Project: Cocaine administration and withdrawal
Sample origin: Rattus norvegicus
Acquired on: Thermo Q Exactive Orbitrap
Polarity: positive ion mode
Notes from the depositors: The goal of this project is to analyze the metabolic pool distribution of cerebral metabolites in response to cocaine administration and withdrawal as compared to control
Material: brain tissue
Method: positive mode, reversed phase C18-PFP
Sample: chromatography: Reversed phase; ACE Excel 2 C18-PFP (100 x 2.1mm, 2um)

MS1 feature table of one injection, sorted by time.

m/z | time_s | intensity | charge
465.2 | 268 | 6.6e4 | -
283.8 | 268 | 6.0e4 | -
803.5 | 268 | 5.0e4 | -
684.5 | 268 | 4.7e4 | 1
936.7 | 268 | 4.7e4 | -
804.3 | 268 | 4.6e4 | 1
464.6 | 268 | 4.5e4 | -
466.0 | 268 | 4.3e4 | -
501.0 | 268 | 4.2e4 | -
974.8 | 268 | 3.8e4 | -
390.4 | 268 | 3.6e4 | -
851.3 | 268 | 3.5e4 | -
907.9 | 268 | 3.5e4 | -
686.3 | 268 | 3.5e4 | -
878.5 | 268 | 3.2e4 | -
918.2 | 268 | 3.1e4 | -
470.8 | 268 | 3.0e4 | -
938.2 | 268 | 3.0e4 | -
815.3 | 268 | 2.8e4 | -
817.3 | 269 | 7.3e4 | 1
797.8 | 269 | 7.2e4 | 1
449.6 | 269 | 6.0e4 | -
816.5 | 269 | 5.8e4 | -
809.1 | 269 | 4.7e4 | -
953.3 | 269 | 4.3e4 | -
919.2 | 269 | 4.1e4 | -
528.8 | 269 | 4.0e4 | -
516.2 | 269 | 3.7e4 | -
819.4 | 269 | 3.6e4 | -
254.2 | 269 | 3.4e4 | -
872.4 | 269 | 2.7e4 | -
210.2 | 269 | 9.7e4 | -
873.5 | 269 | 5.8e4 | -
231.1 | 269 | 5.7e4 | -
450.1 | 269 | 5.5e4 | 1
524.7 | 269 | 4.2e4 | -
812.6 | 269 | 4.1e4 | 1
384.2 | 269 | 4.1e4 | -
839.0 | 269 | 3.7e4 | -
826.7 | 269 | 3.4e4 | -
520.2 | 269 | 3.3e4 | -
830.8 | 269 | 2.9e4 | -
857.1 | 269 | 2.8e4 | 1
208.2 | 269 | 9.6e4 | -
529.0 | 269 | 5.8e4 | -
268.0 | 269 | 4.9e4 | -
530.4 | 269 | 4.5e4 | -
541.3 | 269 | 4.1e4 | -
434.0 | 269 | 3.9e4 | -
389.4 | 269 | 3.7e4 | -
433.1 | 269 | 3.7e4 | -
232.1 | 269 | 3.4e4 | -
527.2 | 269 | 3.3e4 | 1
531.4 | 269 | 3.1e4 | -
808.6 | 269 | 2.7e4 | -
810.6 | 270 | 7.9e4 | -
539.9 | 270 | 6.8e4 | -
535.8 | 270 | 4.9e4 | -
713.9 | 270 | 4.1e4 | -
985.0 | 270 | 3.4e4 | 1
536.8 | 270 | 3.0e4 | -
537.6 | 270 | 2.9e4 | -
953.9 | 270 | 2.7e4 | -
926.4 | 270 | 9.3e4 | 1
322.3 | 270 | 5.0e4 | 1
538.3 | 270 | 3.4e4 | -
862.1 | 270 | 3.1e4 | -
551.1 | 271 | 6.1e4 | 1
868.6 | 271 | 5.8e4 | -
533.8 | 271 | 3.9e4 | -
546.8 | 271 | 3.7e4 | 1
545.1 | 271 | 3.6e4 | 1
331.0 | 271 | 5.0e4 | -
212.5 | 271 | 4.5e4 | -
542.4 | 271 | 3.6e4 | 1
268.6 | 271 | 3.2e4 | -
94.3 | 271 | 3.1e4 | -
887.7 | 271 | 3.0e4 | -
248.2 | 271 | 2.8e4 | -
889.6 | 272 | 5.7e4 | -
881.0 | 272 | 5.1e4 | -
155.1 | 272 | 4.8e4 | -
206.2 | 272 | 4.2e4 | -
330.2 | 272 | 4.1e4 | -
557.7 | 272 | 3.8e4 | -
194.1 | 272 | 3.5e4 | -
549.1 | 272 | 3.4e4 | 1
858.5 | 272 | 3.3e4 | -
314.1 | 272 | 3.3e4 | -
744.0 | 272 | 3.1e4 | -
239.1 | 272 | 2.9e4 | -
544.7 | 272 | 2.8e4 | -
562.1 | 272 | 6.3e4 | 1
564.6 | 272 | 3.8e4 | -
261.2 | 272 | 3.6e4 | -
574.2 | 272 | 3.3e4 | -
928.7 | 272 | 2.8e4 | -
192.2 | 272 | 1.0e5 | -
825.0 | 272 | 4.7e4 | -
560.1 | 272 | 4.6e4 | 1
